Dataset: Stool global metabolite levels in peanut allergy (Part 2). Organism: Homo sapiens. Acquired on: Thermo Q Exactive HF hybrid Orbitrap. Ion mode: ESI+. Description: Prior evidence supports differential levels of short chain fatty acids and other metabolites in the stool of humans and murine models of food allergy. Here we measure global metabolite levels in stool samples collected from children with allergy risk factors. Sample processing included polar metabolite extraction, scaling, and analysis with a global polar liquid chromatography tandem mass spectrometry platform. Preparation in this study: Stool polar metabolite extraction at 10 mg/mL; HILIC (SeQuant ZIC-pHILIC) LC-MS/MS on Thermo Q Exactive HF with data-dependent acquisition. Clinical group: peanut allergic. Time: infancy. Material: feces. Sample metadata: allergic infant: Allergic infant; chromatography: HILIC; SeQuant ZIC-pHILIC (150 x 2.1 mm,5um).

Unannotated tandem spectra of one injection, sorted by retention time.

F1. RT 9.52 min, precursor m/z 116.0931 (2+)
70.0659 100

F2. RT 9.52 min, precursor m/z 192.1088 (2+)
59.0502 3
68.0505 4
98.0783 45
101.0697 19
114.0552 7
114.0732 4
127.0762 22
128.0710 9
130.0677 24
132.0660 7
145.0997 100
146.0812 14
156.0769 12
174.0856 72
192.1087 15

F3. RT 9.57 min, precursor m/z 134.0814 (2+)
70.0659 23
88.0764 100
116.0712 4
134.0815 13

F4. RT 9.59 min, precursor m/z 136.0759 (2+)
65.0394 4
91.0548 100
107.0495 9
118.0652 2
119.0494 42
136.0757 83

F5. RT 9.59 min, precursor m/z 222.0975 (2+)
56.0504 6
60.0453 3
69.0344 3
70.0659 3
72.0449 6
75.0784 3
78.3483 2
81.0342 4
84.0450 18
87.0322 4
89.6607 2
96.0450 20
97.0287 8
98.0607 12
99.0444 7
109.0295 3
121.7847 3
126.0551 49
127.0392 3
132.3616 3
138.0550 100
144.0656 41
158.0817 9
168.0657 41
186.0763 73
187.0599 3
204.0868 76
222.0970 3

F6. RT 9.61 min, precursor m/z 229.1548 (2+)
58.0660 3
60.0817 2
68.0504 1
70.0659 23
96.0814 2
114.0550 1
114.0917 1
142.0863 7
229.1548 100

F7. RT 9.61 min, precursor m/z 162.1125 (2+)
55.0551 18
56.0504 1
70.0658 7
72.0450 2
73.0656 16
77.7835 2
77.8079 2
77.8129 1
77.8541 2
81.3050 2
81.3332 1
84.0450 1
84.0816 13
85.0285 2
85.0431 2
85.0731 2
89.0392 1
89.0449 2
90.0556 15
93.3716 1
96.0811 1
98.0606 4
99.0446 2
102.0918 27
116.0709 14
126.0552 2
144.0657 6
162.1127 100

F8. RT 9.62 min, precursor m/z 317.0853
84.0816 3
129.1026 2
147.1128 1
169.0472 1
185.0421 1
300.3177 1
317.0842 100

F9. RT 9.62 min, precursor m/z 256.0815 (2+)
57.0344 3
80.0502 3
85.0289 3
115.0392 3
124.0396 100
133.0497 7
256.0854 3

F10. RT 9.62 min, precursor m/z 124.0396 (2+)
53.0395 1
75.0764 1
77.0919 2
78.0346 3
80.0502 13
96.0450 9
124.0395 100

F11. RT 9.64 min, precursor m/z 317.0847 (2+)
72.0817 1
84.0814 2
129.1024 1
147.1130 1
169.0471 1
185.0421 1
317.0843 100

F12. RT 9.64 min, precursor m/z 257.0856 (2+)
57.0345 3
80.0502 3
81.0535 3
85.0292 4
96.0451 2
97.0291 4
115.0395 4
124.0396 84
125.0431 100
133.0497 9
134.0532 7

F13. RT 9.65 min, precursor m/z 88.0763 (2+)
70.0659 100
74.8001 2
74.8260 2
78.1105 2
78.1152 2
81.6530 2
85.3791 2
88.0763 87

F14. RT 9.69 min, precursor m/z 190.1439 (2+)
57.0707 2
60.0816 8
67.0551 5
70.0661 1
71.0499 1
71.0694 1
84.0814 2
85.0654 8
85.0846 3
112.0761 1
113.0792 2
126.0914 1
127.0951 6
144.1384 5
172.0968 1
173.1001 1
190.1438 100

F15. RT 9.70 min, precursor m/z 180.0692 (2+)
56.0504 100
56.9656 12
61.0116 28
73.0115 11
74.0244 4
74.0606 4
78.1480 3
78.1529 3
78.1636 3
78.2786 4
78.3014 3
84.0451 4
85.3260 3
85.3325 3
88.0222 41
91.0216 6
101.0967 3
102.0555 28
107.0706 4
117.0373 40
121.7758 4
134.0271 83
134.0634 47
153.5839 4
159.0577 4
162.0766 4
163.0425 54
180.0689 80

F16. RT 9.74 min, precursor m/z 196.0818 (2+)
54.1247 2
55.0187 3
69.0342 4
70.6941 2
71.0135 48
74.8821 2
74.9101 3
78.1997 3
85.4701 2
85.4992 2
85.5645 2
86.3595 2
96.2236 2
97.0291 30
98.4317 2
99.0082 3
107.8734 3
115.0392 45
125.0235 11
143.0340 100
155.0098 2
161.0444 28
165.0647 12
178.0715 24
196.0820 16
207.5549 3
211.4147 2

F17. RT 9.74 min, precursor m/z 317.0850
72.0814 1
84.0814 2
129.1026 1
130.0860 1
143.1180 1
147.1126 1
169.0476 1
185.0431 1
317.0845 100

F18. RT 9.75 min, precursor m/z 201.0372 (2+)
50.2905 2
55.0551 2
64.4121 3
74.7954 2
74.8941 2
75.0546 2
78.0276 2
78.0333 2
78.1466 2
78.2863 3
78.2961 2
81.8158 2
85.3353 3
85.4078 2
85.5841 2
89.4886 3
89.6129 2
93.6466 3
93.7366 2
107.8734 3
131.6382 3
153.5466 3
156.6105 2
160.0975 3
165.0165 3
172.3965 2
183.0267 35
201.0369 100

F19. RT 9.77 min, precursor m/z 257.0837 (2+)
57.0344 5
80.0501 3
85.0292 4
115.0393 4
124.0395 85
125.0431 100
133.0496 8
134.0530 7

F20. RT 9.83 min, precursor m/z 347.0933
84.0813 1
300.3684 1
347.0948 100

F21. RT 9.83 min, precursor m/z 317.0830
72.0816 1
84.0813 3
129.1023 1
130.0866 1
143.1178 1
147.1129 2
169.0476 1
185.0423 1
300.3634 1
317.0844 100

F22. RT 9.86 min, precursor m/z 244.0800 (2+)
58.9357 1
65.0398 1
70.0659 11
71.9219 1
74.9560 1
75.0371 1
77.9399 1
78.2528 1
78.2886 1
81.7415 1
81.7670 1
85.5232 1
85.5644 1
85.5886 1
85.6220 1
89.5940 1
98.5445 1
100.3696 1
107.8772 1
115.0870 1
147.0765 5
154.3268 1
166.0503 1
208.0602 1
218.7159 1
226.0695 13
227.1014 1
244.0796 100

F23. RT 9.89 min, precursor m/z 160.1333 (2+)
55.0551 18
58.0662 1
59.0500 4
60.0816 16
68.0503 4
69.0708 1
83.0498 4
96.0813 14
101.0602 18
114.0553 10
114.0916 3
142.0863 9
160.1333 100

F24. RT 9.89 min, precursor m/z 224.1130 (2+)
56.0502 6
74.0608 8
86.0608 12
97.0291 2
158.0815 10
188.0919 28
206.1024 100
224.1132 25

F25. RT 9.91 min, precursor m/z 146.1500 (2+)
60.0816 55
87.0447 100

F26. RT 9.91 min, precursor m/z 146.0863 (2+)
60.0816 52
87.0447 100

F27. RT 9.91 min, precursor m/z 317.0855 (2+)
72.0815 2
84.0815 3
129.1026 1
130.0866 1
143.1179 2
147.1131 2
317.0844 100

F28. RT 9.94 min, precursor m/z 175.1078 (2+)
70.0659 100
83.0690 3
112.0760 94
115.0866 2
116.0709 11
129.0742 12
129.1023 11
157.0971 2
158.0808 2
175.1076 30

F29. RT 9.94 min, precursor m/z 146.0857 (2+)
60.0816 58
87.0447 100

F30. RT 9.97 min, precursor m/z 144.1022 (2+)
58.0660 46
59.0738 16
78.4000 1
98.0605 5
144.1021 100
